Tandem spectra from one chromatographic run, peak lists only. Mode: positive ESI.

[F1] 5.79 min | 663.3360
(105.9574, 3)
(136.0614, 14)
(163.0360, 2)
(239.0863, 3)
(303.3396, 3)
(543.3857, 24)
(663.3354, 100)

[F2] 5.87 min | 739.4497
(91.9524, 3)
(118.0499, 3)
(124.9370, 3)
(176.9921, 6)
(198.9742, 100)
(198.9951, 5)
(216.9846, 8)
(218.1393, 20)
(287.1953, 4)
(303.3294, 4)
(423.1884, 5)
(475.2438, 4)
(497.2195, 3)
(739.4456, 27)

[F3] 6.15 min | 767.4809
(54.9376, 3)
(75.9117, 3)
(125.0123, 3)
(176.9920, 4)
(198.9740, 100)
(216.9852, 7)
(221.0001, 12)
(383.7691, 3)
(423.1858, 4)
(427.2072, 4)
(475.2445, 3)
(497.2184, 4)
(767.4781, 28)

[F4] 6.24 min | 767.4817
(88.8668, 2)
(90.9222, 3)
(99.0326, 3)
(124.9377, 6)
(176.9921, 3)
(198.9741, 100)
(198.9950, 5)
(216.9845, 10)
(218.7965, 17)
(303.3158, 4)
(303.3501, 3)
(423.1895, 5)
(497.2248, 5)
(643.8091, 3)
(767.4827, 24)

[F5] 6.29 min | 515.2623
(80.9142, 1)
(142.9385, 16)
(169.9156, 1)
(184.8897, 2)
(217.8659, 12)
(303.3204, 2)
(395.3124, 5)
(435.3010, 2)
(515.2620, 100)

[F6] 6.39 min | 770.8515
(66.9129, 5)
(90.9772, 61)
(158.9638, 47)
(226.9512, 100)
(294.9380, 7)
(303.3125, 7)
(303.3435, 6)
(362.9271, 6)
(478.4073, 5)

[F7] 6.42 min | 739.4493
(118.0496, 9)
(124.9382, 5)
(176.9923, 5)
(191.8271, 3)
(198.9740, 100)
(216.9852, 5)
(224.1339, 3)
(299.2559, 3)
(303.3399, 5)
(387.1996, 3)
(423.1862, 5)
(475.2450, 5)
(497.2175, 4)
(727.2653, 3)
(739.4451, 29)

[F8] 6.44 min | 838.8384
(90.9772, 48)
(94.0047, 5)
(158.9641, 56)
(224.9429, 11)
(226.9513, 100)
(236.9285, 5)
(308.1271, 6)
(362.9257, 20)
(394.0736, 6)
(445.8384, 5)
(466.1882, 6)

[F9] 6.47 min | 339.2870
(60.9523, 3)
(67.0369, 4)
(217.8883, 11)
(217.9150, 19)
(264.8972, 4)
(303.3341, 7)
(339.2865, 100)

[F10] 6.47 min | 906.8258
(90.9771, 47)
(114.8981, 5)
(158.9637, 47)
(163.9189, 6)
(202.0599, 5)
(226.9514, 100)
(294.9390, 10)
(303.3069, 9)
(303.3463, 8)
(362.9250, 20)
(556.0349, 5)

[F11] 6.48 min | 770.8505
(90.9771, 54)
(158.9640, 57)
(226.9515, 100)
(303.3246, 5)
(362.9275, 10)
(435.7408, 4)
(481.6793, 3)

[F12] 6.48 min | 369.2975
(96.9222, 13)
(109.8979, 5)
(128.9754, 5)
(303.3180, 8)
(369.2973, 100)

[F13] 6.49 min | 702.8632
(74.0150, 3)
(79.8726, 2)
(90.9771, 70)
(118.8379, 3)
(158.9640, 59)
(184.2052, 3)
(195.0029, 3)
(226.9513, 100)
(362.9247, 3)

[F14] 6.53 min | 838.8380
(90.9771, 50)
(158.9640, 56)
(224.9522, 7)
(226.9511, 100)
(362.9252, 18)
(544.5190, 4)
(566.4803, 4)

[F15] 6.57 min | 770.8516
(65.0471, 5)
(90.9770, 71)
(95.0919, 5)
(98.0568, 4)
(158.9641, 62)
(224.9436, 10)
(226.9512, 100)
(293.9928, 5)
(294.9355, 7)
(297.3711, 6)
(362.9252, 10)
(382.7698, 5)

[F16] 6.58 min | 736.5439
(57.0707, 9)
(74.0970, 100)
(115.8491, 5)
(115.9857, 5)
(303.3274, 10)
(396.3794, 4)
(439.1994, 7)
(495.2660, 12)
(521.0115, 4)

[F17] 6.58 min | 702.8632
(90.9770, 71)
(158.9639, 53)
(224.9512, 5)
(226.9514, 100)
(362.9241, 4)
(604.6713, 3)

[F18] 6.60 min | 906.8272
(78.0003, 5)
(90.9769, 49)
(158.9641, 55)
(224.9401, 12)
(226.9512, 100)
(316.8854, 7)
(337.9730, 5)
(362.9251, 22)
(407.4587, 5)
(728.5631, 6)

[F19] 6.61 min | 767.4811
(80.0788, 3)
(89.1145, 3)
(124.9381, 4)
(139.8574, 3)
(176.9923, 5)
(198.9741, 100)
(198.9950, 5)
(216.9847, 5)
(219.7485, 16)
(280.7188, 3)
(303.3347, 4)
(423.1862, 6)
(629.9894, 3)
(767.4818, 27)

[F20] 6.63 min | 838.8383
(69.9311, 4)
(90.9770, 46)
(158.9642, 52)
(220.1809, 17)
(226.9513, 100)
(362.9252, 21)
(430.9111, 5)
(704.3816, 4)

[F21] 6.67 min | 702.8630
(51.0784, 3)
(78.9177, 3)
(89.0598, 3)
(90.9770, 60)
(101.1086, 3)
(158.9639, 68)
(217.9360, 17)
(226.9513, 100)
(303.3253, 8)
(316.0738, 3)
(374.4274, 3)
(557.7993, 3)

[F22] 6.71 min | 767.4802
(110.8719, 6)
(198.9741, 100)
(216.9841, 6)
(224.9462, 10)
(303.3119, 5)
(423.1878, 7)
(494.4709, 5)
(517.1623, 6)
(621.1575, 6)
(740.3225, 6)
(767.4818, 33)

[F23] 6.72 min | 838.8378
(82.9453, 5)
(90.9771, 48)
(158.9640, 55)
(226.9512, 100)
(294.9378, 5)
(362.9248, 14)
(430.9128, 5)
(456.0815, 4)
(780.2309, 5)

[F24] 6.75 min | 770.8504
(90.9770, 65)
(158.9640, 60)
(226.9265, 5)
(226.9511, 100)
(275.7880, 3)
(276.8076, 3)
(294.9380, 3)
(303.8656, 3)
(362.9247, 11)

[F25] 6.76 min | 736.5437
(57.0705, 14)
(74.0970, 100)
(90.9773, 4)
(224.9421, 6)
(296.9490, 5)
(383.1400, 6)
(439.2019, 9)
(470.7283, 4)
(495.2658, 12)
(551.3286, 6)
(607.3938, 5)

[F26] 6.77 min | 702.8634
(90.9770, 78)
(158.9640, 66)
(224.2501, 5)
(226.9513, 100)
(284.0050, 2)
(294.9379, 3)
(362.9265, 7)

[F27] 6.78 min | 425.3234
(105.0701, 6)
(218.2644, 22)
(303.3318, 6)
(379.3153, 7)
(425.3219, 100)

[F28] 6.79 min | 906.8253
(90.9770, 46)
(158.9640, 54)
(224.9572, 5)
(226.9515, 100)
(294.9399, 5)
(362.9257, 21)
(430.9144, 7)
(527.8442, 4)

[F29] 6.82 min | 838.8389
(90.9771, 44)
(158.9640, 44)
(165.9721, 3)
(183.1457, 3)
(215.7870, 3)
(226.9516, 100)
(269.7190, 2)
(294.9384, 5)
(295.1827, 3)
(299.9724, 3)
(303.3264, 8)
(362.9255, 16)
(430.9135, 5)
(515.0431, 3)

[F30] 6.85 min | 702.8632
(89.0594, 2)
(90.9771, 65)
(158.9641, 67)
(224.2366, 4)
(226.9514, 100)
(335.9427, 2)
(362.9254, 5)
(654.0549, 2)

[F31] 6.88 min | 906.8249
(90.9771, 43)
(91.0909, 3)
(158.9641, 51)
(217.8436, 29)
(217.8696, 8)
(226.9514, 100)
(294.9381, 6)
(303.3187, 5)
(362.9266, 21)
(430.9115, 6)
(469.3329, 4)
(498.7354, 4)
(585.0600, 4)
(768.4803, 4)

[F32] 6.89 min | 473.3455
(60.9211, 5)
(64.9779, 7)
(98.0903, 5)
(119.1482, 6)
(192.8637, 6)
(246.1348, 6)
(298.8595, 6)
(303.3227, 9)
(370.1969, 7)
(410.8973, 6)
(420.1037, 6)
(473.3435, 100)

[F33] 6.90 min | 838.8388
(90.9772, 41)
(99.0306, 3)
(158.9638, 51)
(226.9515, 100)
(226.9763, 6)
(294.9385, 4)
(303.3259, 11)
(310.2263, 3)
(362.9255, 15)
(430.9154, 7)
(559.9706, 3)
(597.9246, 3)

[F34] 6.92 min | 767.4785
(86.9123, 5)
(198.9742, 100)
(216.9848, 7)
(319.1763, 6)
(340.4189, 6)
(344.8272, 5)
(626.1030, 5)
(767.4774, 25)

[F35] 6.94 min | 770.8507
(90.9771, 68)
(129.9152, 3)
(158.9640, 64)
(226.9512, 100)
(294.9388, 6)
(303.3336, 7)
(349.3182, 3)
(362.9250, 8)
(721.1699, 4)

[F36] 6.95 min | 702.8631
(90.9770, 69)
(158.9639, 61)
(224.2364, 3)
(226.9513, 100)
(253.2047, 3)
(362.9256, 4)
(446.0359, 2)

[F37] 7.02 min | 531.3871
(59.0415, 6)
(59.0496, 5)
(90.9771, 11)
(98.0384, 5)
(224.9533, 13)
(389.7518, 7)
(411.3722, 8)
(531.3840, 100)

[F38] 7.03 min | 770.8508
(90.9771, 63)
(158.9640, 61)
(179.8706, 3)
(224.9494, 3)
(226.9514, 100)
(294.9375, 5)
(362.9259, 8)
(492.9047, 2)

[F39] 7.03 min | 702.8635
(90.9771, 69)
(158.9640, 59)
(224.2382, 4)
(226.9514, 100)
(280.7630, 2)
(281.8876, 2)
(294.9378, 2)
(362.9250, 5)

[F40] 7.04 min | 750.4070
(57.0704, 3)
(59.0080, 3)
(80.9481, 11)
(90.9770, 7)
(147.1169, 3)
(158.9627, 3)
(216.9232, 14)
(226.9506, 9)
(303.3329, 8)
(306.0794, 3)
(471.1491, 6)
(487.1767, 5)
(644.2615, 3)
(653.3175, 6)
(693.3491, 25)
(709.3799, 100)
(709.8722, 3)
(750.3971, 4)

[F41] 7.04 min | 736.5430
(57.0705, 15)
(58.9843, 3)
(74.0970, 100)
(171.1272, 3)
(206.8442, 4)
(303.3237, 4)
(383.1427, 6)
(439.2025, 3)
(495.2635, 11)
(551.3229, 6)
(605.4423, 4)
(607.3719, 4)

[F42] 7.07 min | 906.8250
(90.9771, 46)
(158.9641, 58)
(210.1426, 3)
(226.9514, 100)
(294.9383, 6)
(303.3215, 7)
(362.9272, 21)
(430.9117, 6)
(721.2147, 4)
(768.6526, 4)

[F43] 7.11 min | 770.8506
(90.9770, 59)
(158.9639, 59)
(217.9935, 16)
(226.9513, 100)
(294.9377, 3)
(303.3159, 3)
(362.9235, 6)

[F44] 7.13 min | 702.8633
(90.9771, 68)
(158.9641, 62)
(226.9514, 100)
(294.9399, 3)
(303.3323, 4)
(362.9243, 5)

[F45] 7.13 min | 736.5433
(57.0704, 12)
(74.0970, 100)
(90.9767, 4)
(158.9629, 5)
(303.3402, 5)
(383.1369, 4)
(439.2016, 6)
(495.2654, 10)
(551.3270, 6)

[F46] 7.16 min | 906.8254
(90.9771, 42)
(111.0339, 3)
(158.9641, 59)
(162.0358, 3)
(181.1421, 3)
(226.9263, 6)
(226.9514, 100)
(294.9391, 7)
(303.3181, 4)
(362.9256, 23)
(388.7294, 3)
(430.9125, 9)
(609.3097, 3)
(619.7565, 3)
(837.3378, 4)

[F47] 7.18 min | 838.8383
(67.0760, 2)
(90.9771, 47)
(158.9641, 48)
(224.9449, 4)
(226.9512, 100)
(294.9366, 5)
(362.9260, 14)
(381.1461, 2)
(430.9113, 6)

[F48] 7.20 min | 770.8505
(90.9771, 60)
(158.9641, 55)
(224.9416, 4)
(226.9513, 100)
(294.9397, 3)
(362.9278, 11)
(430.9095, 2)

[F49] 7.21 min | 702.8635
(89.0599, 2)
(90.9771, 71)
(158.9641, 65)
(226.9513, 100)
(303.3126, 3)
(362.9254, 5)

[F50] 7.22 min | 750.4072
(80.9484, 8)
(90.9770, 7)
(158.9633, 5)
(193.1006, 3)
(207.8556, 3)
(216.9219, 15)
(226.9512, 5)
(249.9832, 3)
(303.3172, 4)
(331.1446, 3)
(333.0648, 3)
(471.1492, 5)
(487.1794, 4)
(653.3193, 3)
(693.3463, 26)
(709.3799, 100)
(709.5223, 4)
(750.3995, 6)

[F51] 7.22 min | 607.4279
(64.9795, 4)
(105.0702, 34)
(224.9425, 11)
(224.9649, 5)
(325.7741, 5)
(366.2097, 5)
(421.7532, 6)
(455.3648, 8)
(521.5874, 5)
(607.4286, 100)

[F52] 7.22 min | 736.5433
(57.0705, 14)
(74.0970, 100)
(226.9497, 5)
(439.2026, 6)
(495.2634, 11)
(551.3254, 6)
(566.5542, 4)
(622.9471, 4)

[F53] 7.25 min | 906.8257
(66.9616, 2)
(89.9499, 2)
(90.9771, 48)
(113.1403, 2)
(118.8496, 3)
(138.1128, 3)
(158.9640, 51)
(209.1477, 2)
(226.9512, 100)
(294.9385, 7)
(352.3868, 2)
(357.2712, 3)
(362.9272, 22)
(430.9135, 7)
(805.1436, 3)

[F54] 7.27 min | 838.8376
(90.9771, 47)
(158.9641, 51)
(214.1690, 2)
(226.9513, 100)
(233.9098, 3)
(294.9403, 4)
(303.3232, 5)
(362.9264, 18)
(430.9103, 5)
(433.0698, 2)

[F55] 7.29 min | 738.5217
(57.0704, 12)
(74.0970, 100)
(303.3287, 12)
(479.2346, 4)
(499.0217, 3)
(501.9214, 3)
(543.6194, 3)
(647.4147, 4)

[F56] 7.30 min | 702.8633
(90.9771, 72)
(158.9641, 59)
(226.9514, 100)
(362.9276, 5)

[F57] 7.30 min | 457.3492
(74.0968, 5)
(88.9576, 5)
(184.8894, 12)
(217.9989, 42)
(303.3235, 10)
(316.7513, 5)
(457.3519, 100)

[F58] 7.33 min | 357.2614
(177.1070, 5)
(201.0983, 4)
(217.7744, 22)
(217.8004, 11)
(225.9372, 4)
(357.2608, 100)

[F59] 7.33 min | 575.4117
(59.9842, 5)
(105.0702, 27)
(113.8491, 5)
(154.1283, 5)
(198.0068, 5)
(224.9487, 11)
(245.8312, 6)
(423.3367, 8)
(575.4106, 100)

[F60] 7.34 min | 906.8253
(90.9771, 44)
(158.9639, 48)
(226.9512, 100)
(269.0524, 3)
(294.9392, 3)
(362.9257, 19)
(430.9127, 10)
(460.0066, 2)
(469.9499, 2)
(487.3477, 2)
(642.2870, 2)
(656.1996, 3)

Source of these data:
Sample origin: Escherichia coli
Instrument: Q Exactive HF
Preparation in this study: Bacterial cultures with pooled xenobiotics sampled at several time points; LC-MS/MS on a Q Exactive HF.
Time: time point 9
Method: Q Exactive HF
Data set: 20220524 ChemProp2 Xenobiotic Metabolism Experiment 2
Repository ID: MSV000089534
